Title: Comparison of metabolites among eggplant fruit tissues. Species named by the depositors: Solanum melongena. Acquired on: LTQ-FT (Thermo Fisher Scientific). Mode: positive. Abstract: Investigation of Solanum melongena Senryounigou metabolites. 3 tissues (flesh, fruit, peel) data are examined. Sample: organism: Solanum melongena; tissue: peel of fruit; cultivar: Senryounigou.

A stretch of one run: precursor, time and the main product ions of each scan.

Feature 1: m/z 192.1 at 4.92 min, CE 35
mass: 150.1, 151.0, 151.9
INTENSITY: 17, 100, 4

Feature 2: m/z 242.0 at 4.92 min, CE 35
mass: 224.0, 225.0, 241.8
INTENSITY: 100, 5, 10

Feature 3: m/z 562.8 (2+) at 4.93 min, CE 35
mass: 400.5, 432.6, 475.1, 531.7, 533.3, 534.1, 535.0, 553.6, 856.5, 857.6
INTENSITY: 22, 14, 26, 21, 85, 100, 10, 23, 20, 11

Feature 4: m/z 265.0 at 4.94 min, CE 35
mass: 224.0, 225.0, 241.8, 242.8
INTENSITY: 100, 18, 18, 4

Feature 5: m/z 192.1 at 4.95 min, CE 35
mass: 150.0, 151.0, 152.0
INTENSITY: 18, 100, 4

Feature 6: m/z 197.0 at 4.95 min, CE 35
mass: 151.0
INTENSITY: 100

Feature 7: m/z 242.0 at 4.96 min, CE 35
mass: 224.0, 225.0, 241.8
INTENSITY: 100, 5, 8

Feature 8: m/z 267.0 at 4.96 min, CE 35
mass: 224.2, 225.0, 225.9, 227.0, 242.9, 243.8
INTENSITY: 13, 99, 100, 10, 18, 19

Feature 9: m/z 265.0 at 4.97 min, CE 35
mass: 224.0, 225.0, 241.8
INTENSITY: 100, 22, 20

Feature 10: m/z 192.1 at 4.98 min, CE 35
mass: 150.1, 151.0, 151.9
INTENSITY: 24, 100, 6

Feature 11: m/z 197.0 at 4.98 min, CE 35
mass: 151.0
INTENSITY: 100

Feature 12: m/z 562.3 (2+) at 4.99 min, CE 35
mass: 400.6, 432.5, 475.1, 531.4, 532.1, 533.6, 534.5, 553.6, 856.5, 857.5
INTENSITY: 15, 10, 13, 10, 12, 100, 30, 11, 10, 8

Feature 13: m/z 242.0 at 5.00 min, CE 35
mass: 224.0, 225.0, 242.0
INTENSITY: 100, 6, 6

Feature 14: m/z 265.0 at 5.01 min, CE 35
mass: 224.0, 225.0, 241.8, 242.8
INTENSITY: 100, 20, 21, 4

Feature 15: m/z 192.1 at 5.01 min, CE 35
mass: 150.0, 151.0, 152.0
INTENSITY: 40, 100, 10

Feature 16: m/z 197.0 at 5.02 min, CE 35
mass: 151.0
INTENSITY: 100

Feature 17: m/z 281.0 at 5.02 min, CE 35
mass: 239.9, 257.6
INTENSITY: 100, 5

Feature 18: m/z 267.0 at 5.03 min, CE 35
mass: 224.2, 225.1, 226.0, 227.0, 242.9, 243.9
INTENSITY: 13, 100, 96, 14, 16, 17

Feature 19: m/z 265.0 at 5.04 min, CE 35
mass: 224.0, 225.0, 241.8, 242.9
INTENSITY: 100, 20, 18, 4

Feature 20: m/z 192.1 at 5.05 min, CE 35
mass: 150.0, 151.0, 152.0
INTENSITY: 61, 100, 22

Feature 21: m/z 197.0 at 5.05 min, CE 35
mass: 151.0
INTENSITY: 100

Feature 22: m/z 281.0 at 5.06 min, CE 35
mass: 239.3, 239.9, 240.9, 257.7, 264.1
INTENSITY: 12, 100, 5, 5, 4

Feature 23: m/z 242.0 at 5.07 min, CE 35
mass: 223.9, 224.9, 241.8
INTENSITY: 100, 7, 9

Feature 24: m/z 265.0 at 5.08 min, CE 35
mass: 224.0, 225.0, 241.8
INTENSITY: 100, 20, 17

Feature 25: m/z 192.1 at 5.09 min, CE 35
mass: 150.0, 151.0, 152.1
INTENSITY: 90, 100, 41

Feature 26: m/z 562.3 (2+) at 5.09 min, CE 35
mass: 400.3, 401.1, 441.2, 474.9, 475.7, 531.6, 533.6, 534.5, 856.5, 857.5
INTENSITY: 12, 10, 10, 9, 14, 25, 100, 39, 19, 10

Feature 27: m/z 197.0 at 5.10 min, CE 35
mass: 151.0
INTENSITY: 100

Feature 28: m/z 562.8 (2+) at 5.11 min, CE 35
mass: 400.6, 433.0, 475.1, 531.3, 532.1, 533.6, 534.6, 553.7, 856.5, 857.5
INTENSITY: 16, 7, 15, 14, 13, 100, 34, 13, 13, 7

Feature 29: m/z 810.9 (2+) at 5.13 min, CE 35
mass: 665.8, 680.1, 681.0, 722.6, 736.3, 737.0, 793.6, 1164.6, 1165.6, 1221.7
INTENSITY: 21, 79, 20, 31, 87, 100, 20, 29, 20, 17

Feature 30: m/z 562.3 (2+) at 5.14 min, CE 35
mass: 400.4, 432.5, 475.1, 531.6, 532.7, 533.7, 534.6, 553.3, 554.1, 856.5
INTENSITY: 12, 11, 21, 19, 8, 100, 19, 8, 9, 12

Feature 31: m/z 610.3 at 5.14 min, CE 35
mass: 195.1, 365.2, 368.3, 397.3, 398.3, 436.3, 448.3, 449.3, 577.3, 578.4
INTENSITY: 16, 14, 10, 100, 25, 12, 89, 27, 24, 11

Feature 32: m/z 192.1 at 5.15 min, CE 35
mass: 150.0, 151.0, 152.0, 173.3
INTENSITY: 100, 98, 51, 4

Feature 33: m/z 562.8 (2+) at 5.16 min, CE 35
mass: 307.3, 400.5, 475.1, 531.7, 533.3, 534.1, 553.4, 554.1, 856.5, 857.5
INTENSITY: 13, 25, 29, 33, 89, 100, 14, 18, 25, 17

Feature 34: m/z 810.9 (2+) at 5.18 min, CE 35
mass: 666.1, 680.1, 680.9, 722.7, 736.6, 737.7, 788.2, 793.7, 1164.6, 1165.6
INTENSITY: 17, 60, 10, 21, 100, 24, 15, 10, 26, 10

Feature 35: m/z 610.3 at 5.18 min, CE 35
mass: 195.1, 365.2, 368.3, 397.3, 398.3, 436.2, 448.3, 449.3, 577.3, 578.4
INTENSITY: 17, 15, 11, 100, 22, 15, 100, 25, 22, 11

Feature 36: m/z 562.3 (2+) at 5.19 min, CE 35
mass: 400.5, 432.7, 475.0, 531.5, 532.4, 533.6, 534.6, 553.7, 856.5, 857.6
INTENSITY: 11, 10, 29, 17, 12, 100, 37, 11, 15, 11

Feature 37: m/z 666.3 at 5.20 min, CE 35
mass: 288.2, 306.3, 324.2, 325.2, 342.3, 450.4, 468.1, 486.2, 487.2, 504.2
INTENSITY: 10, 19, 58, 8, 5, 4, 11, 100, 17, 9

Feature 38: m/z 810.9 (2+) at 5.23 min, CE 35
mass: 666.1, 680.1, 681.1, 723.1, 736.3, 737.1, 788.5, 1164.5, 1165.5, 1221.6
INTENSITY: 32, 100, 27, 21, 96, 90, 19, 29, 22, 14

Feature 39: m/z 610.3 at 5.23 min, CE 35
mass: 195.2, 365.3, 368.4, 397.2, 398.3, 436.2, 448.3, 449.3, 577.3, 578.3
INTENSITY: 13, 14, 11, 99, 25, 12, 100, 24, 20, 10

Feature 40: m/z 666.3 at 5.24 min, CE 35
mass: 288.2, 306.2, 324.2, 325.4, 468.2, 486.2, 487.3, 504.2
INTENSITY: 8, 11, 68, 9, 5, 100, 15, 12

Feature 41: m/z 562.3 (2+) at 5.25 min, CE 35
mass: 400.4, 401.1, 432.4, 441.5, 475.1, 531.4, 533.6, 534.7, 553.7, 856.4
INTENSITY: 12, 7, 14, 9, 14, 13, 100, 27, 13, 12

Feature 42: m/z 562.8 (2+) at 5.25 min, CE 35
mass: 400.7, 432.6, 475.1, 531.6, 533.3, 534.1, 553.4, 799.5, 856.6, 858.6
INTENSITY: 23, 13, 18, 20, 100, 98, 13, 14, 15, 10

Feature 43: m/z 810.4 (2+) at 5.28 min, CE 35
mass: 666.1, 680.1, 681.1, 722.8, 727.7, 736.6, 737.5, 788.5, 1164.5, 1165.6
INTENSITY: 14, 51, 11, 16, 8, 100, 15, 10, 17, 12

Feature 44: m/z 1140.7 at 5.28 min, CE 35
mass: 1010.7, 1081.6, 1082.7, 1083.6, 1084.6, 1121.6, 1122.6, 1123.6
INTENSITY: 5, 100, 58, 20, 8, 36, 29, 9

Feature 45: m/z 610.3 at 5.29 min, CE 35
mass: 195.1, 365.3, 368.2, 397.3, 398.3, 436.3, 448.2, 449.2, 577.3, 578.3
INTENSITY: 17, 12, 14, 100, 25, 14, 99, 30, 22, 8

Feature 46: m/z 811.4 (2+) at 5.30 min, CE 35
mass: 665.9, 679.8, 680.5, 722.6, 736.7, 737.6, 788.1, 793.6, 1164.6, 1165.6
INTENSITY: 12, 46, 44, 16, 100, 24, 18, 13, 22, 12

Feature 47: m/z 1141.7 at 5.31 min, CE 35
mass: 1010.5, 1053.7, 1081.6, 1082.7, 1083.7, 1084.7, 1121.7, 1122.7, 1123.7
INTENSITY: 5, 5, 100, 66, 23, 6, 39, 26, 15

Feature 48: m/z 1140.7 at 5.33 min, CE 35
mass: 1010.6, 1081.6, 1082.6, 1083.7, 1084.7, 1121.7, 1122.7, 1123.7
INTENSITY: 6, 100, 60, 22, 5, 36, 24, 9

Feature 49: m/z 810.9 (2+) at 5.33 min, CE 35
mass: 665.9, 666.5, 679.9, 680.6, 722.6, 736.6, 737.6, 788.1, 1164.6, 1165.6
INTENSITY: 14, 13, 34, 42, 20, 100, 17, 22, 23, 12

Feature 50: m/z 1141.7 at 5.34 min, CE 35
mass: 1010.5, 1081.6, 1082.6, 1083.7, 1084.7, 1121.7, 1122.7, 1123.7
INTENSITY: 6, 100, 58, 28, 4, 38, 24, 8

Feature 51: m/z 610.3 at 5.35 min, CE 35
mass: 195.1, 365.4, 368.3, 397.2, 398.4, 436.3, 448.3, 449.4, 577.4, 578.3
INTENSITY: 16, 16, 12, 100, 26, 14, 96, 20, 34, 8

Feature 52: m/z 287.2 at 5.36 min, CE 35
mass: 122.9, 147.1, 175.0, 187.2, 188.2, 213.0, 242.1, 244.9, 268.2, 270.2
INTENSITY: 12, 23, 100, 25, 13, 85, 36, 21, 12, 28

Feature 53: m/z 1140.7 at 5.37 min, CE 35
mass: 1081.6, 1082.7, 1083.7, 1084.7, 1121.7, 1122.7, 1123.7
INTENSITY: 100, 49, 22, 4, 39, 23, 10

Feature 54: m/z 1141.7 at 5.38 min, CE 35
mass: 1010.6, 1081.6, 1082.7, 1083.7, 1084.7, 1121.7, 1122.7, 1123.7
INTENSITY: 5, 100, 63, 24, 7, 37, 23, 9

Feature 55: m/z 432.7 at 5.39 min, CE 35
mass: 386.8
INTENSITY: 100

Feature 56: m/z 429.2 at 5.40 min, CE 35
mass: 156.1, 213.0, 215.0, 277.1, 332.8, 342.9, 345.0, 383.0, 385.9, 387.0
INTENSITY: 17, 100, 24, 12, 16, 11, 48, 89, 21, 20

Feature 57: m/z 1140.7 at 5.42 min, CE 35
mass: 1010.6, 1053.9, 1081.6, 1082.6, 1083.7, 1084.7, 1121.7, 1122.7, 1123.7
INTENSITY: 6, 6, 100, 55, 22, 5, 39, 20, 9

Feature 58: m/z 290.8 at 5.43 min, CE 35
mass: 206.9
INTENSITY: 100

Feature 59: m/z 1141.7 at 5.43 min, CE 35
mass: 1010.6, 1081.7, 1082.6, 1083.6, 1084.7, 1121.6, 1122.6, 1123.7
INTENSITY: 5, 100, 61, 26, 7, 36, 23, 11

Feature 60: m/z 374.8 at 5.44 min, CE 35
mass: 290.8, 308.0
INTENSITY: 100, 19

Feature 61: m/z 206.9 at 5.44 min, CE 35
mass: 122.9
INTENSITY: 100

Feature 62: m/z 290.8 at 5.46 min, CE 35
mass: 206.9
INTENSITY: 100

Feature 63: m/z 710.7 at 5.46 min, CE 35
mass: 290.9, 458.6, 542.5, 604.4, 626.3
INTENSITY: 10, 31, 100, 5, 25

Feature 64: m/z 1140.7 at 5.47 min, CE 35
mass: 1010.6, 1081.6, 1082.6, 1083.7, 1084.8, 1121.6, 1122.7, 1123.7
INTENSITY: 4, 100, 50, 24, 6, 35, 21, 9

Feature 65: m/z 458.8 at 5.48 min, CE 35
mass: 206.9, 290.8, 374.7
INTENSITY: 16, 100, 24

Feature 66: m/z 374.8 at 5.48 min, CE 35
mass: 290.8, 308.0
INTENSITY: 100, 9

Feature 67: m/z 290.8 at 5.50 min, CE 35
mass: 206.9
INTENSITY: 100

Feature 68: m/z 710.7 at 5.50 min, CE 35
mass: 290.9, 458.5, 542.4, 543.6, 544.6, 604.4, 625.9, 626.6, 650.6
INTENSITY: 10, 29, 100, 5, 17, 23, 5, 25, 8

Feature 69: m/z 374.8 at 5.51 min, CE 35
mass: 290.8, 308.0, 314.9
INTENSITY: 100, 11, 6

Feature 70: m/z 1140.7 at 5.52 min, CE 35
mass: 1010.6, 1053.7, 1081.7, 1082.7, 1083.7, 1084.7, 1121.7, 1122.7, 1123.7
INTENSITY: 7, 5, 100, 54, 23, 8, 37, 22, 9

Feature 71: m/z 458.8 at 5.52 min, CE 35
mass: 206.9, 290.8, 374.7
INTENSITY: 15, 100, 25

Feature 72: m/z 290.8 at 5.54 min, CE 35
mass: 206.9
INTENSITY: 100

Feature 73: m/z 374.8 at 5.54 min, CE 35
mass: 290.8, 308.0, 315.0
INTENSITY: 100, 9, 5

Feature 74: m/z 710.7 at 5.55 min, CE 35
mass: 290.8, 458.5, 542.5, 543.9, 544.6, 574.4, 604.4, 626.3, 650.5
INTENSITY: 9, 26, 100, 4, 10, 5, 21, 29, 6

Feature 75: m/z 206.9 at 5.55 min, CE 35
mass: 122.9
INTENSITY: 100

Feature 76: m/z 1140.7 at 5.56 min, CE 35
mass: 1010.5, 1053.6, 1081.7, 1082.7, 1083.7, 1084.7, 1121.7, 1122.7, 1123.8
INTENSITY: 6, 4, 100, 64, 22, 6, 38, 22, 10

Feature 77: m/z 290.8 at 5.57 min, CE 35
mass: 206.9
INTENSITY: 100

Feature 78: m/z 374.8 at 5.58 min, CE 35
mass: 290.7, 308.0
INTENSITY: 100, 5

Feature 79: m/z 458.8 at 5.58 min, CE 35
mass: 207.0, 290.8, 374.7
INTENSITY: 16, 100, 27

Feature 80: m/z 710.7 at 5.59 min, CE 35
mass: 290.8, 374.7, 458.6, 542.5, 544.7, 604.5, 624.7, 625.7, 626.4
INTENSITY: 13, 4, 33, 100, 4, 7, 5, 5, 22

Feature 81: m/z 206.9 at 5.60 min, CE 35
mass: 122.9
INTENSITY: 100

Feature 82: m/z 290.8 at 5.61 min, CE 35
mass: 206.9
INTENSITY: 100

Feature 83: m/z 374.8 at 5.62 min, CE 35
mass: 290.8, 308.0
INTENSITY: 100, 6

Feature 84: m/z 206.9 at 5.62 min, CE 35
mass: 122.9
INTENSITY: 100

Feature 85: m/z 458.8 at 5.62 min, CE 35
mass: 206.9, 290.8, 374.6
INTENSITY: 16, 100, 27

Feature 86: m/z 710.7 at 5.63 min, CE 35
mass: 290.9, 458.6, 542.5, 604.3, 624.4, 625.8, 626.5, 662.5, 664.5, 686.6
INTENSITY: 13, 32, 100, 6, 23, 11, 27, 25, 9, 7

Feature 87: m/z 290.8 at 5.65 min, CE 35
mass: 206.8
INTENSITY: 100

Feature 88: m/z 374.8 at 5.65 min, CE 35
mass: 290.8, 308.0
INTENSITY: 100, 4

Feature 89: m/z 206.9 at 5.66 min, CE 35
mass: 122.9
INTENSITY: 100

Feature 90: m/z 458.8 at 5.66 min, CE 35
mass: 206.9, 290.8, 374.5
INTENSITY: 17, 100, 23

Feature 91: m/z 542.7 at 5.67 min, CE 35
mass: 290.8, 374.7, 458.5, 459.6
INTENSITY: 18, 6, 100, 4

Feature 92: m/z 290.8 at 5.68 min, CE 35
mass: 206.9
INTENSITY: 100

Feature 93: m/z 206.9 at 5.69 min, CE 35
mass: 122.9
INTENSITY: 100

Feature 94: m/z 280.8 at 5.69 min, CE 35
mass: 112.9, 196.9
INTENSITY: 100, 87

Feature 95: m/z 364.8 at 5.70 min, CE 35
mass: 280.9
INTENSITY: 100

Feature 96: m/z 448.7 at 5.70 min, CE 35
mass: 206.9, 280.8, 290.8, 364.1, 364.7
INTENSITY: 10, 100, 74, 5, 45

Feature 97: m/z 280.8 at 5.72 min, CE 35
mass: 113.0, 123.0, 196.9
INTENSITY: 100, 4, 85

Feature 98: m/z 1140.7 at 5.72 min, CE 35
mass: 1010.7, 1081.6, 1082.7, 1083.7, 1084.7, 1111.6, 1121.7, 1122.7, 1123.7
INTENSITY: 7, 100, 60, 23, 6, 4, 38, 20, 9

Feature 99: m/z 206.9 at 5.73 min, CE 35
mass: 122.9
INTENSITY: 100

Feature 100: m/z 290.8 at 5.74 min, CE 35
mass: 206.9, 231.1, 253.1
INTENSITY: 100, 8, 5
